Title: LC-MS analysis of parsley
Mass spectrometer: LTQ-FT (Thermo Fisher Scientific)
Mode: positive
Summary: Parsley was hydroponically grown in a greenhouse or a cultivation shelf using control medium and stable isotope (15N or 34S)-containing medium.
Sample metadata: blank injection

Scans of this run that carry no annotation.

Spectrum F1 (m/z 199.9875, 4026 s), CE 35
158.8945:100

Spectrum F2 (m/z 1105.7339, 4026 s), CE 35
641.8064:12 974.4541:10 1048.4869:33 1061.7605:12 1073.3562:55 1077.6879:45 1087.4402:100 1090.3558:14 1105.7390:42

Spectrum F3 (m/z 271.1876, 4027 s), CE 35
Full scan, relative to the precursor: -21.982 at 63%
235.1344:7 253.2112:100

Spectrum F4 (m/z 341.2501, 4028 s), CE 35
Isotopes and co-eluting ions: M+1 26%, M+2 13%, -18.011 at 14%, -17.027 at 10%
247.2508:5 323.2419:100

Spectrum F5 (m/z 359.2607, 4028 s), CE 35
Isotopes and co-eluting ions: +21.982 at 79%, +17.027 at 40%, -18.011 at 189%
312.7701:5 317.8817:7 323.3338:9 341.2746:100

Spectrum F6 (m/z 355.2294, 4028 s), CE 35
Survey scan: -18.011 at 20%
313.3550:7 314.0335:20 327.4083:8 331.6850:6 337.3100:100

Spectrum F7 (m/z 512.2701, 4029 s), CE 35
303.2241:20 309.3478:12 358.2237:18 435.4590:10 458.4149:10 464.8270:13 466.2938:23 467.3015:24 471.1409:12 476.0182:10 480.4308:11 489.8290:13 490.8413:27 491.8618:14 494.0810:100 494.9641:29 503.1477:12 508.7045:13

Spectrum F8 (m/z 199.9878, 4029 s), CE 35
158.9172:100

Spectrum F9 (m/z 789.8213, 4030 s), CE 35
465.0088:16 542.9706:17 562.9305:26 574.3997:17 683.5352:11 689.1845:12 699.4614:37 713.0087:9 715.2324:35 717.1064:12 736.0828:30 745.0240:50 751.9413:21 753.9402:33 757.5861:29 766.2713:81 771.2790:100 772.1312:8

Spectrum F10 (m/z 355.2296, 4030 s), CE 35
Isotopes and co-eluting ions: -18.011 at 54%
313.7772:22 319.2478:5 326.3508:36 327.3271:7 331.6812:5 336.3234:14 337.3574:100

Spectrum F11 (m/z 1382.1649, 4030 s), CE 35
1337.8215:14 1340.3457:100

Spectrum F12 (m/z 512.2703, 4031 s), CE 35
287.0390:33 337.3994:13 377.4014:36 380.1379:17 390.9843:19 428.4216:35 436.8318:15 439.9349:28 451.3290:17 466.2190:42 469.2321:29 477.1498:48 480.3674:37 493.4175:39 494.4286:100 495.5136:24 499.9317:20 502.8507:20

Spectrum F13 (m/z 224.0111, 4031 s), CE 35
152.1030:5 182.9708:100 200.7926:5 205.1122:8 206.2130:8 207.1918:18 208.0939:18

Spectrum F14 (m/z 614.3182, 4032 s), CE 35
287.3051:10 335.2862:16 358.8677:13 362.0631:16 395.7889:19 426.4329:11 452.9379:12 464.6825:19 514.5313:19 567.6694:17 568.3098:13 570.6907:15 572.7515:13 586.9548:11 595.5323:100 596.3530:30 597.2212:26 605.8641:16

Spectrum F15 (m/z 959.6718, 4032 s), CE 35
370.1881:79 614.6071:82 615.6665:100 625.8095:80 713.0677:100 730.6413:82 833.5440:30 861.6686:86 887.6709:23 923.2792:58 941.0257:47

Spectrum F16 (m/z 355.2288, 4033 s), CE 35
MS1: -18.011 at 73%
243.2816:5 267.1382:5 313.1941:6 313.8711:31 326.3913:42 331.8772:4 337.2870:100

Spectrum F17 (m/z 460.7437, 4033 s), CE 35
229.0271:25 249.8992:23 271.1823:22 310.2003:43 365.8085:22 368.0933:19 377.1744:24 397.3026:50 414.3575:82 415.3864:35 416.3307:24 417.4926:20 419.2412:62 424.4957:34 429.4628:20 430.3146:17 442.1746:99 443.1839:100

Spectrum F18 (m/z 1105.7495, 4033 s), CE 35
874.1700:25 914.1760:15 1011.4790:100 1034.9760:42 1045.0930:26 1059.2438:46 1087.7986:26 1088.6454:50 1098.9750:75

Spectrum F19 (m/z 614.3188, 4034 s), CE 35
390.3434:19 420.2675:32 499.1717:16 509.3357:14 512.1252:38 514.3578:12 519.1394:13 525.8871:15 534.5447:11 555.1507:24 556.1356:27 564.8063:14 568.4329:16 571.6406:37 585.6223:13 595.7147:100 596.7269:68 597.4254:15

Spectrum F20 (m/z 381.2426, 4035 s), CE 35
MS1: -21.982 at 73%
352.0064:5 362.2144:10 363.3045:100 372.0923:10

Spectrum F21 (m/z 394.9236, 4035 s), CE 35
376.4579:25 377.3877:100

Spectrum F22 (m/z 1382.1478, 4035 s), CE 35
1346.5051:100

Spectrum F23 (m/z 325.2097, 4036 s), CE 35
213.1343:4 268.1727:69 269.2054:100 307.1588:15

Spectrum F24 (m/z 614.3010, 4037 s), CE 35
205.0408:11 317.8524:9 322.9775:36 331.2769:8 425.3153:11 469.5486:19 479.1978:13 480.5855:9 552.5753:13 554.6183:11 557.7814:11 567.6845:17 572.9980:10 587.3246:30 595.4762:100 596.3509:48 597.4310:14 605.6353:10

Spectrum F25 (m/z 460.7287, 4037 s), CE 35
137.0852:8 193.0769:8 242.0866:8 245.1951:8 270.8918:19 330.1219:10 368.1641:11 388.1867:10 397.2508:72 398.3092:8 412.2549:8 414.2213:66 415.3569:17 416.4757:17 419.1158:45 424.8007:8 442.2751:100 443.3270:62

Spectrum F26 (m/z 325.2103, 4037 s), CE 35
268.1721:84 269.2619:100 307.3159:18

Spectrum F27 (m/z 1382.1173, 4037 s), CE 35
576.2309:42 1143.3544:19 1322.1720:38 1341.5582:19 1350.8418:100 1353.5554:25

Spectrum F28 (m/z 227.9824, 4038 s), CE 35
186.8865:100 208.9604:6 210.0987:11 211.1537:6

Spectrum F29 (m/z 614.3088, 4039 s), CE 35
387.3357:27 415.3383:40 469.6777:34 507.5990:20 509.2685:19 538.4319:29 539.6175:39 549.9528:20 551.3349:23 553.6013:58 555.5784:45 567.7067:19 568.3757:20 586.2664:27 593.9949:22 595.8342:100 596.4671:44 597.8253:26

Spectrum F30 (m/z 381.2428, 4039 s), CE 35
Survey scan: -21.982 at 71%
293.2723:10 321.3856:7 335.2745:6 340.0689:10 363.3172:100

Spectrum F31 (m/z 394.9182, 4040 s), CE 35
376.3977:20 377.3244:100

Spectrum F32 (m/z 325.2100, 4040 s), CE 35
268.1576:100 269.1595:79 307.2528:15

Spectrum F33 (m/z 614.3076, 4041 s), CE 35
257.3019:16 307.1886:25 329.2897:44 394.9679:19 428.0003:17 464.3541:100 493.3120:25 496.1362:15 544.6342:20 558.5618:16 568.5239:39 572.8789:69 578.7380:17 593.2280:23 595.3318:97 596.6007:100 597.3306:16 605.4997:37

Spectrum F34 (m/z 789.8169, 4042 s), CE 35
524.1632:85 558.8406:26 609.2988:20 647.7063:43 689.9263:42 693.2750:30 742.2932:25 743.9929:27 750.1350:37 753.8409:26 759.3104:72 761.6987:50 766.1921:60 766.8806:100 770.4479:25 771.2870:35 772.4574:81 780.4619:74

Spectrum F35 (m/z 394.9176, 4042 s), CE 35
334.1092:6 348.1351:6 377.3535:100

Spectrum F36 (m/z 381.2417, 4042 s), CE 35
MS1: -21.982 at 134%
210.2549:6 267.0941:5 310.8473:5 335.2383:11 337.0248:5 340.0368:14 355.9946:6 363.2009:100

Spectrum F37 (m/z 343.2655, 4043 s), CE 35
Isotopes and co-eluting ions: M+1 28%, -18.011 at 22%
325.3275:100

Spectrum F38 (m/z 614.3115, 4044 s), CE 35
319.2028:42 360.0741:12 365.4432:30 367.4211:16 481.2598:14 508.5753:13 515.0596:16 521.3846:45 533.5368:21 550.3029:12 555.7303:21 557.0735:26 566.1893:25 568.8689:17 573.0132:24 578.0732:90 595.5878:100 596.4465:96

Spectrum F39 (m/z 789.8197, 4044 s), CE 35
287.2411:82 386.9510:23 418.8361:39 462.0700:21 464.0757:100 476.9607:53 631.6221:20 686.2613:27 695.5843:27 696.6210:58 704.5936:75 717.2388:20 743.1268:23 743.8076:28 746.8752:47 767.5635:70 771.5232:68 772.2001:93

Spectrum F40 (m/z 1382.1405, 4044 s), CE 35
868.2413:25 1101.9436:100 1182.6877:30

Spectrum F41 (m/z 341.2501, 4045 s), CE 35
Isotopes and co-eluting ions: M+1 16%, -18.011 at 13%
325.2066:100

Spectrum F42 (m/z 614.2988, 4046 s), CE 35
207.9763:11 211.1700:15 268.8849:11 309.2274:16 318.3377:7 342.2949:8 466.0288:9 497.4863:7 509.7264:7 556.4971:16 565.3184:16 567.7498:7 568.4404:19 569.7695:7 573.1612:14 595.8743:100 596.7106:41 597.5040:19

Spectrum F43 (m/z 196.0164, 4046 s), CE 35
123.8709:4 137.9709:94 139.1234:13 151.9460:7 154.8685:100 166.8383:5 172.8931:6 178.1599:8 184.1819:11

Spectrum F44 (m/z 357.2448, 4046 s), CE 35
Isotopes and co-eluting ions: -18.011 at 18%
263.1363:4 315.7855:9 321.3562:8 339.3134:100

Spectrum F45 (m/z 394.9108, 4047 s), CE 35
301.1964:4 377.2965:100

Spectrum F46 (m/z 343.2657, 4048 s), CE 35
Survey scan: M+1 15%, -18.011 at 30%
314.3835:9 325.3145:100

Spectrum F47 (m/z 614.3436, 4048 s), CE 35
270.3185:18 275.2849:14 344.4229:29 514.7507:12 546.0863:15 547.3090:13 553.2411:29 559.6647:32 567.7763:62 570.3024:20 572.6446:27 576.2216:19 582.5887:11 595.4247:96 596.4450:100 597.3466:56 600.2016:33 605.8568:38

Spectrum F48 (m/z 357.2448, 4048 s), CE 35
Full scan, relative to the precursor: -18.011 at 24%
321.2856:9 339.2869:100

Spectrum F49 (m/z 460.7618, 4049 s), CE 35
207.0193:6 269.2004:5 313.1275:15 319.0602:14 356.9064:6 387.3414:7 397.3998:33 404.3686:7 414.0416:14 415.2740:9 416.1509:14 417.6718:6 419.2887:82 429.1688:7 437.9888:20 442.3364:100 443.2648:18 444.1205:24

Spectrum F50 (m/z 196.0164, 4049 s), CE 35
110.0592:4 133.1443:8 135.1190:8 137.9819:97 139.1125:13 148.9982:5 151.9294:10 154.9512:100 177.1789:18 178.1962:13 184.2236:12

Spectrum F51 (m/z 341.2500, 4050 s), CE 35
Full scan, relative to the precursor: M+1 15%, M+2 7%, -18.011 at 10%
305.2568:4 323.2246:100

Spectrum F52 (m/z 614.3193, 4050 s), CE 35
193.1657:20 285.0380:12 304.9906:12 359.3617:15 410.2497:12 509.9777:10 529.3133:16 533.2885:16 553.8256:11 555.3270:26 557.5590:11 566.8130:14 568.1390:17 568.8477:17 572.7979:18 595.5667:100 596.4075:40 605.2863:14

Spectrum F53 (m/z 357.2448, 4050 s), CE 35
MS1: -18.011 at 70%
321.2895:9 338.4202:15 339.3043:100

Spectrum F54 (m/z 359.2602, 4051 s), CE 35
265.1290:4 317.9163:4 323.2932:15 338.7249:4 341.4165:100

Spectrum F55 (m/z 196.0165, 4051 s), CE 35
135.1744:4 138.0516:76 139.1016:14 151.1636:6 151.9456:5 154.8705:100 177.1805:11 184.1356:33

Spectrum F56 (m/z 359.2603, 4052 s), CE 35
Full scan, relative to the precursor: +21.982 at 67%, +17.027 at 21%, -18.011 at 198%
251.2766:10 317.9567:4 323.2639:11 340.4226:57 341.3017:100

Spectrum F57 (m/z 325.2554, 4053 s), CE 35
268.1086:27 269.1798:100 307.1829:15

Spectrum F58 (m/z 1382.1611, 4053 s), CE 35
1255.9385:100 1267.7080:25 1325.2500:57

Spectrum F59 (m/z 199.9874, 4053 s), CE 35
158.9384:100 182.0984:4

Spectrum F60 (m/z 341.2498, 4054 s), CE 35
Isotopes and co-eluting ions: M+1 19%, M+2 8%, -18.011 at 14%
247.2889:5 323.3250:100

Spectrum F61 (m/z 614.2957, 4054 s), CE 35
295.2427:27 317.1939:18 357.2040:21 410.4441:39 430.8828:25 439.5093:17 486.8013:18 518.5085:19 532.3851:17 535.5416:17 572.9061:32 578.0147:75 588.6346:20 592.1851:28 594.2787:25 595.7119:100 596.8893:43 597.5157:19

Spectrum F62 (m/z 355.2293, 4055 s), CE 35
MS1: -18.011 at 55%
313.7936:28 326.4004:41 327.3996:11 336.4002:18 337.3030:100

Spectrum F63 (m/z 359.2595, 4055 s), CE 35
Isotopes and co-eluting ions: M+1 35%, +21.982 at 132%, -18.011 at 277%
202.2345:6 247.2974:4 251.2588:6 312.8395:6 317.6819:5 323.3812:21 341.2531:100

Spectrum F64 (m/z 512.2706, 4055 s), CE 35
185.1926:26 292.2697:22 296.1823:30 298.2007:30 327.0256:30 329.4037:23 391.0080:27 452.9458:76 454.2213:60 466.3311:36 467.3669:26 476.4857:49 480.8601:30 481.4993:40 493.1437:32 494.2545:43 495.5544:100 502.7173:43

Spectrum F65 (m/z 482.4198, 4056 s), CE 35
184.2077:37 245.2460:6 252.1151:4 307.3463:9 324.3487:100 328.3267:5 341.7304:7 342.3502:19 361.3423:4 424.3544:8 436.0294:7 439.2356:7 440.7408:11 446.2108:4 451.0965:7 463.7064:25 464.5151:48 465.2744:14

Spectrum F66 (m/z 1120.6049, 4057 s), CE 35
666.3470:54 777.8538:23 877.9583:25 889.9033:85 975.3354:32 990.2490:100 1053.1860:43 1091.9183:74 1102.4818:94

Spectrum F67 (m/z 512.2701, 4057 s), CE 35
219.2603:63 245.1375:50 344.2035:54 367.1636:49 368.3625:100 400.8655:56 409.4996:75 430.8365:65 440.1777:44 450.8326:84 454.1614:84 466.3513:39 470.8183:77 473.9697:89 479.2401:82 494.4561:97 495.0688:99 495.6883:75

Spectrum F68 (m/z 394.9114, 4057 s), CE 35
337.2332:7 376.3510:20 377.3120:100

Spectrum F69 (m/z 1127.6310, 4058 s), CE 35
1071.9683:100 1076.3406:25 1101.8301:17 1106.6860:58 1107.4431:15 1111.0928:34 1113.2943:67

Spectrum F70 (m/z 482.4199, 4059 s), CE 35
172.1082:5 184.2271:22 245.2006:12 263.3132:4 283.3227:7 307.2848:22 324.2617:100 325.0982:6 342.3436:20 364.3984:66 388.8859:6 408.6965:8 422.3860:4 440.9227:15 463.9391:18

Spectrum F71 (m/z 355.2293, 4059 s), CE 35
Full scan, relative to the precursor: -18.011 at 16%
267.0074:5 313.8311:23 319.2501:7 326.3705:34 337.2874:100

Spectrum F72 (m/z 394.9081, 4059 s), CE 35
337.3134:4 348.0032:4 349.1583:4 376.3241:25 377.3660:100

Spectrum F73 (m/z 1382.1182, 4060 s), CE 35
1363.9463:100

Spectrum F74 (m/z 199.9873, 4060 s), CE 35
158.8797:100
